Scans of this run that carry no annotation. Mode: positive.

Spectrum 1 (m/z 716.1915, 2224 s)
355.135 3
371.159 8
489.141 3
505.169 14
579.073 3
637.192 15
652.377 4
653.160 100
671.119 5
698.638 3

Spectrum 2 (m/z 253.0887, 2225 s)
59.078 40
168.986 10
179.137 6
193.061 32
194.151 5
194.993 63
211.003 94
217.184 18
235.151 100
236.038 6

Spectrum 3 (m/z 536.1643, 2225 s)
149.045 73
167.055 15
221.084 15
281.051 82
299.061 100
326.965 12
341.018 10
344.976 35
359.028 14
415.036 19

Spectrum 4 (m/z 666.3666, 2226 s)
215.143 2
223.051 4
271.205 6
279.114 8
335.177 10
433.153 6
453.121 9
509.183 38
565.247 11
621.309 100

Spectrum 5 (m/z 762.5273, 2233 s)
184.008 15
282.036 4
364.349 4
399.278 13
577.562 100
621.536 18
702.403 3
719.520 3
727.202 4
744.503 11

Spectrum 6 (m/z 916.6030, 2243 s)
385.293 76
387.393 10
389.326 100
509.240 14
510.239 13
513.332 8
514.384 11
853.609 10
871.672 13
916.603 49

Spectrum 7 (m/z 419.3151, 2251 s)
71.068 7
113.061 4
127.043 52
141.161 5
148.994 19
261.090 12
275.032 100
289.186 10
293.094 22
401.277 9

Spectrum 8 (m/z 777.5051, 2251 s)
155.010 8
184.073 56
185.077 6
213.163 6
269.226 11
293.226 22
311.237 36
313.273 100
385.273 37
777.507 13

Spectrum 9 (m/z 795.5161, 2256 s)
184.073 86
269.225 15
293.226 21
311.236 52
313.273 100
367.257 13
385.273 61
403.281 14
425.064 17
623.506 19

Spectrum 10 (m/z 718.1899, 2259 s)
491.147 4
505.137 5
506.278 4
507.098 14
581.086 6
639.186 10
654.414 10
655.156 100
699.649 4
700.564 6

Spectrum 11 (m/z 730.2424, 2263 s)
223.081 11
355.094 34
371.087 56
429.097 96
445.112 100
519.217 15
589.576 15
666.555 14
667.255 59
712.550 13

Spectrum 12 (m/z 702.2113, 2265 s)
184.045 47
364.231 24
429.015 29
445.232 66
507.281 23
639.537 24
657.560 26
667.162 42
684.456 100
685.505 85

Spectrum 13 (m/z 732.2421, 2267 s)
184.023 100
371.085 12
373.160 7
430.179 11
431.157 19
445.090 9
446.235 7
447.098 12
669.246 18
714.858 10

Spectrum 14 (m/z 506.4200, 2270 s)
155.101 16
408.272 36
409.408 9
419.231 7
443.449 12
447.416 7
461.312 100
488.346 48
489.357 24
490.277 7

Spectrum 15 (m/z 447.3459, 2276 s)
85.117 26
141.041 70
148.997 7
289.008 100
307.130 40
384.111 5
402.149 5
429.282 20
430.189 4
431.079 60

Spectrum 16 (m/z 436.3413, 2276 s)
95.086 8
98.984 84
100.112 100
128.021 6
149.023 47
199.204 7
275.072 6
324.232 16
392.102 7

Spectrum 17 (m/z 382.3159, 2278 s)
103.077 100
175.067 54
323.318 2
324.274 3
337.197 21
346.299 4
347.329 3
364.286 18
365.377 12

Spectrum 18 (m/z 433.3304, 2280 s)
99.083 18
127.067 77
141.042 78
148.966 8
275.092 100
289.088 86
293.170 54
307.153 38
320.984 10
322.910 8

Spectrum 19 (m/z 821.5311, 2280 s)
120.966 15
184.073 33
269.226 8
293.226 10
311.236 30
339.289 100
340.293 12
385.273 39
649.513 7
821.529 10

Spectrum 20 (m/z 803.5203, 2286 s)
155.010 12
184.073 100
185.077 9
269.226 10
293.226 21
311.236 29
339.289 96
385.273 39
575.489 5
803.522 14

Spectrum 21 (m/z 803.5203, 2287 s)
184.103 10
293.141 15
311.303 22
339.266 100
385.294 96
465.361 15
618.765 18
649.535 9
785.624 89
786.742 11

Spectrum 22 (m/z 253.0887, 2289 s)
123.101 7
151.182 7
193.036 16
194.972 88
197.145 17
207.163 8
211.081 100
217.196 13
235.209 77
236.226 7

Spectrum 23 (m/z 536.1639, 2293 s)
149.045 58
167.055 11
221.084 12
223.063 11
281.051 78
299.062 100
341.018 11
344.976 23
359.028 14
415.036 46

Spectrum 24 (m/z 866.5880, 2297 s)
339.254 100
385.251 50
464.227 7
509.212 14
510.214 19
681.597 8
785.583 13
803.545 16
821.531 8
848.557 7

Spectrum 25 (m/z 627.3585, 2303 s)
194.984 30
203.231 6
269.286 7
341.304 100
546.638 6
551.600 6
564.451 6
569.449 7
609.524 17
610.480 10

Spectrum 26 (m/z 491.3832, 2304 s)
389.376 11
403.073 16
431.313 11
433.331 9
445.402 12
446.353 100
447.418 7
473.435 58
474.355 12
491.390 21

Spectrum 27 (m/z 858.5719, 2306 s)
95.086 6
120.966 19
125.103 5
133.098 5
184.073 29
207.998 100
487.222 6
651.534 20
673.514 44
771.484 52

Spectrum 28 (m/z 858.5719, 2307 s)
207.986 5
651.638 8
672.620 4
673.586 100
674.430 2
760.722 5
771.639 43
799.787 3
840.693 8
858.561 11

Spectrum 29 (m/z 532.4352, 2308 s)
97.064 6
100.112 100
138.903 5
162.050 5
319.108 10
375.171 54
396.670 5
412.316 6
431.237 9
525.229 5

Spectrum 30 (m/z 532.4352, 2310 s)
431.231 21
433.341 62
451.410 9
456.452 7
458.496 7
469.305 17
474.301 7
487.331 100
514.463 38
515.436 35

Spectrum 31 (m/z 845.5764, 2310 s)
120.966 79
184.073 51
219.173 100
337.273 87
389.304 66
457.232 40
505.230 45
506.235 91
507.238 72
509.263 43

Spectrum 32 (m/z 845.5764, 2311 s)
219.078 32
346.228 18
457.190 35
505.264 20
506.239 38
507.259 32
509.248 58
564.344 100
632.365 66
827.554 34

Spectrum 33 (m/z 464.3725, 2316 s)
95.085 58
97.065 67
100.112 100
121.101 63
123.080 52
125.000 64
149.024 53
184.073 71
292.300 47
365.017 42

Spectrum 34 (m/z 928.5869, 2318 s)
286.990 100
287.993 13
305.001 4
766.443 2

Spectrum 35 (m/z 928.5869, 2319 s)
286.995 21
287.987 5
623.591 100
664.623 2
883.613 4
910.639 2
928.585 12

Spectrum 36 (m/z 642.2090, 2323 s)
223.063 14
237.079 42
281.050 12
285.009 27
299.061 18
341.018 10
355.069 100
359.028 18
371.101 6
429.087 7

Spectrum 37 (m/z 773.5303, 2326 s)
184.076 23
337.256 49
339.332 100
390.328 8
391.362 12
601.650 14
675.742 10
737.734 15
755.614 47
756.617 6

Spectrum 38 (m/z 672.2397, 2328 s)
355.103 34
356.112 29
357.080 68
371.079 34
372.200 21
373.125 60
447.163 40
594.505 19
595.176 100
609.186 20

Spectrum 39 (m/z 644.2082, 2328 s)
237.079 49
238.079 19
239.076 20
285.009 26
287.006 17
299.060 17
355.069 68
356.070 41
357.068 100
361.025 16

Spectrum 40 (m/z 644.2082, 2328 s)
223.087 7
355.060 12
356.065 7
357.091 21
371.086 17
372.119 12
373.113 33
447.135 19
595.125 100
609.155 17

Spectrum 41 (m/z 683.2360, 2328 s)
498.405 14
537.403 11
585.522 17
602.406 12
624.557 11
626.739 12
638.339 100
639.405 11
664.654 21
665.642 27

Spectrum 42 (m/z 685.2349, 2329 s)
342.056 10
355.046 17
356.067 19
429.113 48
430.095 100
449.327 8
549.493 12
580.217 11
587.614 7
667.600 15

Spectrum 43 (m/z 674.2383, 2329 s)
357.053 47
358.139 29
373.052 46
374.077 20
375.056 22
447.255 21
449.204 25
596.386 19
597.141 100
611.177 24

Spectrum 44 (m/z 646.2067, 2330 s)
357.076 16
359.142 13
373.113 24
374.151 13
375.112 18
447.160 10
449.146 17
596.561 24
597.190 100
611.235 20

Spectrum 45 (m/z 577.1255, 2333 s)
221.102 81
281.058 51
355.077 100
415.068 54
489.117 40
517.500 19
519.531 13
558.463 37
559.511 51
560.391 17

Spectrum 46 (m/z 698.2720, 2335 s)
335.282 27
347.297 35
364.216 100
557.553 34
600.603 42
635.173 23
640.564 21
653.478 40
680.512 74
681.356 30

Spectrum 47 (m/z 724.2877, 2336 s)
361.357 32
364.394 100
626.709 27
643.699 36
661.629 49
664.593 32
679.452 53
705.725 33
706.670 95
707.578 36

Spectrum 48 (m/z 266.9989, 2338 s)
250.967 2
266.999 100

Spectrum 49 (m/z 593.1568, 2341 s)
195.109 16
355.070 100
399.266 12
533.426 14
535.249 13
548.446 15
574.528 19
575.436 37
576.487 17
577.243 16

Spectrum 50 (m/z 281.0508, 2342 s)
109.087 5
181.183 5
207.147 5
221.171 10
222.940 8
235.231 6
239.097 9
245.250 18
263.142 100
264.141 9

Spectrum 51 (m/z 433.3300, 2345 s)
85.087 30
99.088 15
127.070 61
141.067 63
148.946 8
275.066 100
289.062 99
293.130 22
307.155 23
320.870 5

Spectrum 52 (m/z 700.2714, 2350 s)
184.053 100
491.213 27
504.985 55
518.182 29
595.162 40
602.571 30
637.512 65
655.528 31
682.602 89
683.388 43

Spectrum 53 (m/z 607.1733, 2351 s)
149.045 17
163.060 100
181.071 27
221.084 7
225.043 22
237.079 57
241.038 6
281.051 24
299.062 27
311.098 24

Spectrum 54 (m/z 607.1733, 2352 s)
132.994 9
163.054 86
207.009 5
237.088 100
281.016 4
311.107 91
355.143 5
385.141 93
588.607 4
589.561 5

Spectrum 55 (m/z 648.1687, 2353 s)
357.025 1
359.071 2
375.056 2
376.064 1
449.163 1
599.119 8
613.179 1
629.611 1
630.541 1
648.175 100

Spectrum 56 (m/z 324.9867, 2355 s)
265.199 26
267.195 29
269.158 10
279.221 29
280.195 7
283.157 12
289.343 11
307.328 100
308.163 15
308.876 8

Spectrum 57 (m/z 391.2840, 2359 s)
113.116 39
148.994 100
166.993 23
261.090 24
275.258 2
279.120 97
279.738 5
373.379 9

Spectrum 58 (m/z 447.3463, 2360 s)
85.079 14
99.069 12
141.021 50
149.016 4
289.055 71
307.174 38
343.076 4
429.222 11
431.101 100
447.350 5

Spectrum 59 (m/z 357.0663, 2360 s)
267.000 5
267.999 2
268.995 17
270.974 5
285.010 26
286.009 15
287.006 100
341.035 3
357.067 87

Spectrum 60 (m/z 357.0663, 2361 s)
115.018 8
245.174 20
266.986 24
268.166 13
268.983 100
287.078 7
311.055 4
312.258 6
339.156 8
341.022 9

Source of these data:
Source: Mus musculus
Acquired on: LTQ Orbitrap Velos Pro
Sample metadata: time: 7 days; method: lipidomics LC-MS/MS positive mode, LTQ Orbitrap Velos Pro; material: lung
Data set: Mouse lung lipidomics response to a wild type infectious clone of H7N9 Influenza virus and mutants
